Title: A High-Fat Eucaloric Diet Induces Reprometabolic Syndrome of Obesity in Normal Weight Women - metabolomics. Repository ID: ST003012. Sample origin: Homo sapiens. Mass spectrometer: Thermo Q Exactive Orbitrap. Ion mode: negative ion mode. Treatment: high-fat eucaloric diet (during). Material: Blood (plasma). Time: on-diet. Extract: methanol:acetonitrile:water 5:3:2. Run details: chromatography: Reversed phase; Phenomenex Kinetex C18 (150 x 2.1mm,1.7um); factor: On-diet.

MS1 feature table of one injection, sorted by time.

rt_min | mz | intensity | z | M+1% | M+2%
4.13 | 246.888 | 4.2e4 | - | - | -
4.13 | 168.910 | 3.5e4 | - | - | -
4.13 | 201.904 | 3.3e4 | - | - | -
4.13 | 133.922 | 3.1e4 | - | - | -
4.13 | 231.089 | 2.8e4 | - | - | -
4.13 | 262.819 | 2.6e4 | - | - | -
4.14 | 99.007 | 2.7e4 | - | - | -
4.14 | 99.055 | 2.4e4 | - | - | -
4.15 | 286.998 | 3.1e4 | - | - | -
4.15 | 288.899 | 8.6e4 | - | - | -
4.15 | 170.978 | 3.6e4 | - | - | -
4.15 | 138.909 | 3.1e4 | - | - | -
4.15 | 258.943 | 2.5e4 | - | - | -
4.16 | 168.077 | 7.2e4 | - | - | -
4.16 | 178.073 | 3.1e4 | - | - | -
4.17 | 135.019 | 1.2e5 | - | - | -
4.17 | 85.039 | 6.4e4 | - | - | -
4.17 | 162.030 | 4.7e4 | - | - | -
4.17 | 182.961 | 4.2e4 | - | - | -
4.17 | 96.044 | 3.9e4 | - | - | -
4.17 | 135.038 | 3.6e4 | - | - | -
4.17 | 146.046 | 3.2e4 | - | - | -
4.17 | 92.013 | 3.1e4 | - | - | -
4.17 | 99.007 | 2.7e4 | - | - | -
4.17 | 247.886 | 2.5e4 | - | - | -
4.18 | 121.039 | 4.1e5 | 1 | 8 | 10
4.18 | 161.893 | 3.5e5 | - | - | -
4.18 | 240.871 | 3.3e5 | - | - | -
4.18 | 238.870 | 2.5e5 | - | - | -
4.18 | 237.871 | 2.1e5 | - | - | -
4.18 | 119.024 | 2.0e5 | - | - | -
4.18 | 139.050 | 1.9e5 | - | - | -
4.18 | 161.046 | 1.4e5 | - | - | -
4.18 | 224.974 | 1.4e5 | - | - | -
4.18 | 242.873 | 1.4e5 | - | - | -
4.18 | 236.870 | 1.3e5 | - | - | -
4.18 | 94.028 | 1.3e5 | - | - | -
4.18 | 78.958 | 1.3e5 | - | - | -
4.18 | 137.046 | 1.1e5 | - | - | -
4.18 | 112.050 | 9.7e4 | - | - | -
4.18 | 130.982 | 9.2e4 | - | - | -
4.18 | 191.057 | 9.1e4 | - | - | -
4.18 | 66.008 | 8.0e4 | - | - | -
4.18 | 135.030 | 7.5e4 | - | - | -
4.18 | 132.019 | 6.9e4 | - | - | -
4.18 | 196.905 | 6.7e4 | - | - | -
4.18 | 149.035 | 6.4e4 | - | - | -
4.18 | 256.946 | 5.8e4 | - | - | -
4.18 | 137.054 | 5.2e4 | - | - | -
4.18 | 181.072 | 4.9e4 | - | - | -
4.18 | 159.030 | 4.8e4 | - | - | -
4.18 | 207.088 | 4.7e4 | - | - | -
4.18 | 69.016 | 4.6e4 | - | - | -
4.18 | 199.062 | 4.4e4 | - | - | -
4.18 | 180.041 | 4.2e4 | - | - | -
4.18 | 123.030 | 3.9e4 | - | - | -
4.18 | 208.072 | 3.7e4 | - | - | -
4.18 | 77.013 | 3.3e4 | - | - | -
4.18 | 206.068 | 3.3e4 | - | - | -
4.18 | 126.038 | 2.9e4 | - | - | -
4.18 | 196.977 | 3.6e4 | - | - | -
4.19 | 114.055 | 2.2e4 | - | - | -
4.20 | 178.061 | 1.6e5 | - | - | -
4.20 | 196.072 | 4.0e4 | - | - | -
4.20 | 220.084 | 3.7e4 | - | - | -
4.20 | 235.979 | 1.9e4 | - | - | -
4.20 | 236.992 | 4.6e5 | - | - | -
4.20 | 164.895 | 3.6e5 | - | - | -
4.20 | 158.892 | 3.3e5 | - | - | -
4.20 | 140.045 | 3.0e5 | - | - | -
4.20 | 127.050 | 2.6e5 | - | - | -
4.20 | 137.034 | 2.5e5 | - | - | -
4.20 | 152.046 | 2.4e5 | - | - | -
4.20 | 240.933 | 2.1e5 | - | - | -
4.20 | 98.035 | 1.9e5 | - | - | -
4.20 | 234.872 | 1.8e5 | - | - | -
4.20 | 166.061 | 1.8e5 | - | - | -
4.20 | 180.965 | 1.6e5 | 1 | 17 | -
4.20 | 154.061 | 1.6e5 | - | - | -
4.20 | 134.959 | 1.4e5 | - | - | -
4.20 | 151.050 | 1.3e5 | - | - | -
4.20 | 112.039 | 1.3e5 | - | - | -
4.20 | 223.976 | 1.2e5 | - | - | -
4.20 | 169.061 | 1.2e5 | - | - | -
4.20 | 193.072 | 1.1e5 | - | - | -
4.20 | 159.014 | 1.1e5 | - | - | -
4.20 | 210.958 | 1.0e5 | - | - | -
4.20 | 179.057 | 1.0e5 | - | - | -
4.20 | 209.961 | 8.9e4 | - | - | -
4.20 | 152.970 | 8.2e4 | - | - | -
4.20 | 238.990 | 7.6e4 | - | - | -
4.20 | 237.992 | 7.4e4 | - | - | -
4.20 | 176.046 | 6.4e4 | - | - | -
4.20 | 94.003 | 6.3e4 | - | - | -
4.20 | 147.030 | 6.0e4 | - | - | -
4.20 | 165.041 | 5.7e4 | - | - | -
4.20 | 142.061 | 5.6e4 | - | - | -
4.20 | 167.057 | 5.3e4 | - | - | -
4.20 | 194.057 | 5.3e4 | - | - | -
4.20 | 117.003 | 5.1e4 | - | - | -
4.20 | 203.057 | 5.0e4 | - | - | -
4.20 | 177.041 | 5.0e4 | - | - | -
4.20 | 272.959 | 4.9e4 | - | - | -
4.20 | 84.021 | 4.6e4 | - | - | -
4.20 | 241.933 | 4.5e4 | - | - | -
4.20 | 167.045 | 4.4e4 | - | - | -
4.20 | 108.044 | 4.4e4 | - | - | -
4.20 | 258.943 | 4.4e4 | - | - | -
4.20 | 184.903 | 3.9e4 | - | - | -
4.20 | 184.072 | 3.8e4 | - | - | -
4.20 | 145.040 | 3.6e4 | - | - | -
4.20 | 195.088 | 3.5e4 | - | - | -
4.20 | 230.948 | 3.5e4 | - | - | -
4.20 | 198.918 | 3.2e4 | - | - | -
4.20 | 198.905 | 3.1e4 | - | - | -
4.20 | 221.068 | 2.9e4 | - | - | -
4.20 | 189.041 | 2.7e4 | - | - | -
4.20 | 156.066 | 2.1e4 | - | - | -
4.21 | 202.025 | 1.2e5 | - | - | -
4.21 | 202.903 | 3.7e4 | - | - | -
4.21 | 129.003 | 2.8e4 | - | - | -
4.21 | 214.933 | 2.5e4 | - | - | -
4.21 | 144.998 | 1.4e5 | - | - | -
4.21 | 194.981 | 1.3e5 | 1 | 16 | -
4.21 | 230.909 | 2.7e4 | - | - | -
4.22 | 254.949 | 1.7e5 | - | - | -
4.22 | 239.871 | 1.2e5 | - | - | -
4.22 | 242.930 | 6.2e4 | - | - | -
4.22 | 156.077 | 2.7e4 | - | - | -
4.22 | 101.932 | 2.2e4 | - | - | -
4.22 | 161.012 | 1.9e4 | - | - | -
4.23 | 314.916 | 2.2e4 | - | - | -
4.23 | 130.956 | 2.1e4 | - | - | -
4.24 | 110.071 | 2.3e4 | - | - | -
4.24 | 108.027 | 4.2e4 | - | - | -
4.24 | 171.040 | 2.4e4 | - | - | -
4.24 | 158.056 | 2.3e4 | - | - | -
4.24 | 118.013 | 2.0e4 | - | - | -
4.25 | 341.796 | 2.6e4 | - | - | -
4.25 | 181.061 | 1.8e4 | - | - | -
4.26 | 255.949 | 3.3e4 | - | - | -
4.27 | 262.881 | 2.0e4 | - | - | -
4.27 | 197.067 | 2.3e4 | - | - | -
4.28 | 276.879 | 1.9e4 | - | - | -
4.29 | 174.991 | 1.5e5 | - | - | -
4.29 | 132.981 | 5.8e4 | - | - | -
4.29 | 212.937 | 3.8e4 | - | - | -
4.29 | 116.934 | 3.4e4 | - | - | -
4.29 | 256.866 | 2.7e4 | - | - | -
4.29 | 262.819 | 2.5e4 | - | - | -
4.29 | 116.961 | 2.3e4 | - | - | -
4.29 | 242.911 | 2.3e4 | - | - | -
4.31 | 125.928 | 2.2e4 | - | - | -
4.31 | 160.976 | 2.0e5 | - | - | -
4.31 | 118.965 | 7.1e4 | - | - | -
4.31 | 150.937 | 5.2e4 | - | - | -
4.31 | 256.911 | 2.9e4 | - | - | -
4.31 | 142.943 | 2.3e4 | - | - | -
4.31 | 192.948 | 2.3e4 | - | - | -
4.31 | 116.893 | 2.2e4 | - | - | -
4.31 | 214.896 | 2.2e4 | - | - | -
4.31 | 253.988 | 1.9e4 | - | - | -
4.31 | 207.052 | 1.9e4 | - | - | -
4.32 | 168.948 | 3.7e4 | - | - | -
4.32 | 252.970 | 3.6e4 | - | - | -
4.32 | 172.885 | 3.1e4 | - | - | -
4.32 | 139.943 | 1.8e4 | - | - | -
4.32 | 77.013 | 1.7e4 | - | - | -
4.32 | 192.041 | 1.7e4 | - | - | -
4.32 | 259.819 | 1.7e4 | - | - | -
4.32 | 83.000 | 1.7e4 | - | - | -
4.32 | 166.025 | 1.7e4 | - | - | -
4.32 | 292.946 | 1.6e4 | - | - | -
4.33 | 218.006 | 3.6e4 | - | - | -
4.34 | 146.960 | 1.7e5 | - | - | -
4.34 | 238.954 | 9.1e4 | - | - | -
4.34 | 178.932 | 4.3e4 | - | - | -
4.34 | 260.902 | 3.9e4 | - | - | -
4.34 | 203.990 | 3.6e4 | - | - | -
4.34 | 200.880 | 3.1e4 | - | - | -
4.34 | 117.931 | 2.6e4 | - | - | -
4.34 | 233.867 | 2.1e4 | - | - | -
4.34 | 218.068 | 1.9e4 | - | - | -
4.34 | 216.089 | 1.9e4 | - | - | -
4.34 | 262.881 | 1.9e4 | - | - | -
4.34 | 155.056 | 1.6e4 | - | - | -
4.34 | 196.943 | 4.5e4 | - | - | -
4.35 | 100.998 | 1.4e5 | - | - | -
4.36 | 224.938 | 8.0e4 | - | - | -
4.36 | 307.908 | 1.8e4 | - | - | -
4.38 | 171.498 | 1.8e4 | - | - | -
4.39 | 116.913 | 1.7e4 | - | - | -
4.41 | 256.846 | 1.9e4 | - | - | -
4.41 | 269.983 | 1.7e4 | - | - | -
4.41 | 90.970 | 3.4e4 | - | - | -
4.41 | 100.022 | 1.8e4 | - | - | -
4.41 | 207.088 | 1.6e4 | - | - | -
4.45 | 94.982 | 2.1e4 | - | - | -
4.45 | 196.910 | 1.7e4 | - | - | -
4.49 | 99.990 | 1.8e4 | - | - | -
4.54 | 118.926 | 2.5e5 | - | - | -
4.54 | 186.051 | 1.8e4 | - | - | -
4.54 | 272.861 | 1.8e4 | - | - | -
4.56 | 198.051 | 1.8e4 | - | - | -
4.56 | 183.077 | 1.7e4 | - | - | -
4.56 | 169.025 | 1.6e4 | - | - | -
4.63 | 100.998 | 1.6e5 | - | - | -
4.63 | 99.990 | 2.3e4 | - | - | -
4.63 | 80.000 | 2.1e4 | - | - | -
4.69 | 118.926 | 2.2e5 | - | - | -
4.77 | 118.926 | 2.1e5 | - | - | -
4.84 | 118.926 | 2.0e5 | - | - | -
4.91 | 100.998 | 2.1e5 | - | - | -
4.91 | 80.000 | 2.0e4 | - | - | -
4.96 | 118.926 | 2.5e5 | - | - | -
